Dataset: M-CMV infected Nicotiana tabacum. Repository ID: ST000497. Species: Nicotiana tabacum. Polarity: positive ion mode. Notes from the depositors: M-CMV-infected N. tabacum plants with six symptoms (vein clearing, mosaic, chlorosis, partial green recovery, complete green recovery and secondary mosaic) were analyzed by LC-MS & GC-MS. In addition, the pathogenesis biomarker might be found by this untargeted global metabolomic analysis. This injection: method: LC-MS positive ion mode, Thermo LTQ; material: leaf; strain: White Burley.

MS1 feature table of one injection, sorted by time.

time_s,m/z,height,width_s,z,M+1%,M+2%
326,621.6,1.8e4,4,-,-,-
326,476.4,1.6e4,4,-,-,-
326,969.0,1.6e4,4,-,-,-
326,267.3,1.6e4,4,-,-,-
326,944.8,1.5e4,4,-,-,-
326,388.3,1.4e4,18,-,-,-
326,587.0,1.4e4,4,-,-,-
326,612.3,1.4e4,4,-,-,-
326,481.3,1.2e4,4,-,-,-
326,300.3,4.8e4,8,-,-,-
326,619.1,3.3e4,2,-,-,-
326,876.7,3.1e4,2,-,-,-
326,549.6,1.6e4,5,-,-,-
326,874.0,1.5e4,3,-,-,-
326,536.4,1.5e4,5,-,-,-
326,935.8,1.5e4,5,-,-,-
326,931.4,1.4e4,5,-,-,-
326,871.9,1.3e4,5,-,-,-
326,720.8,1.3e4,5,-,-,-
327,819.8,4.1e4,4,-,-,-
327,860.7,4.1e4,4,-,-,-
327,637.7,3.9e4,2,-,-,-
327,883.0,3.3e4,4,1,66,-
327,395.5,2.9e4,8,-,-,-
327,885.1,2.7e4,5,-,-,-
327,663.8,2.7e4,4,-,-,-
327,690.3,2.0e4,3,1,50,-
327,960.9,1.6e4,4,-,-,-
327,565.7,1.6e4,5,-,-,-
327,622.7,1.3e4,3,-,-,-
327,882.4,3.7e4,4,-,-,-
327,932.7,3.3e4,5,1,80,-
327,835.8,2.7e4,8,1,69,-
327,605.3,2.7e4,3,-,-,-
327,937.1,2.4e4,3,-,-,-
327,896.1,2.1e4,3,-,-,-
327,348.3,1.9e4,3,-,-,-
327,353.5,1.8e4,3,-,-,-
327,927.8,1.5e4,3,-,-,-
327,963.8,1.4e4,5,-,-,-
327,214.3,1.3e4,3,-,-,-
328,907.2,3.6e4,1,-,-,-
328,766.8,2.9e4,3,-,-,-
328,817.7,2.9e4,5,-,-,-
328,535.9,1.8e4,4,-,-,-
328,976.7,1.7e4,1,-,-,-
328,563.7,1.7e4,3,-,-,-
328,797.7,1.7e4,6,-,-,-
328,731.8,1.6e4,4,-,-,-
328,258.3,1.5e4,5,-,-,-
328,989.5,1.3e4,4,-,-,-
328,863.8,6.8e4,3,1,57,-
328,696.4,6.3e4,3,1,32,-
328,332.2,3.6e4,2,-,-,-
328,903.4,3.3e4,3,-,-,-
328,269.3,2.7e4,3,-,-,-
328,294.7,2.3e4,2,-,-,-
328,769.4,2.1e4,3,-,-,-
328,641.0,2.0e4,4,-,-,-
328,124.0,2.0e4,3,-,-,-
328,719.7,1.9e4,3,-,-,-
328,833.8,1.8e4,5,-,-,-
328,544.5,1.4e4,5,1,39,-
328,118.2,1.3e4,13,-,-,-
328,945.9,1.3e4,5,-,-,-
329,880.8,6.0e4,6,-,-,-
329,315.3,5.3e4,3,-,-,-
329,367.3,4.5e4,2,1,25,-
329,618.5,3.1e4,5,-,-,-
329,858.0,2.5e4,2,-,-,-
329,848.0,2.5e4,3,-,-,-
329,599.2,1.8e4,5,-,-,-
329,934.9,1.7e4,7,-,-,-
329,947.7,1.7e4,5,-,-,-
329,349.2,1.6e4,5,-,-,-
329,245.2,1.5e4,5,-,-,-
329,895.7,1.5e4,6,-,-,-
329,321.4,6.3e4,5,-,-,-
329,625.0,5.2e4,2,-,-,-
329,299.4,4.7e4,2,-,-,-
329,629.9,3.8e4,2,-,-,-
329,628.2,3.6e4,2,-,-,-
329,396.5,2.0e4,4,-,-,-
329,713.5,1.8e4,3,-,-,-
329,397.3,6.7e4,2,-,-,-
329,629.3,4.9e4,2,-,-,-
329,233.3,3.6e4,2,-,-,-
329,558.8,2.9e4,2,-,-,-
329,231.4,2.6e4,2,-,-,-
329,905.7,2.1e4,9,-,-,-
329,924.4,2.0e4,10,-,-,-
329,602.9,1.7e4,2,-,-,-
330,695.8,3.5e4,2,-,-,-
330,815.5,2.1e4,5,-,-,-
330,829.9,2.0e4,2,1,68,-
330,904.9,1.8e4,2,-,-,-
330,407.2,1.8e4,2,-,-,-
330,261.4,1.5e4,2,-,-,-
330,973.6,1.4e4,6,-,-,-
330,861.7,5.4e4,3,1,69,-
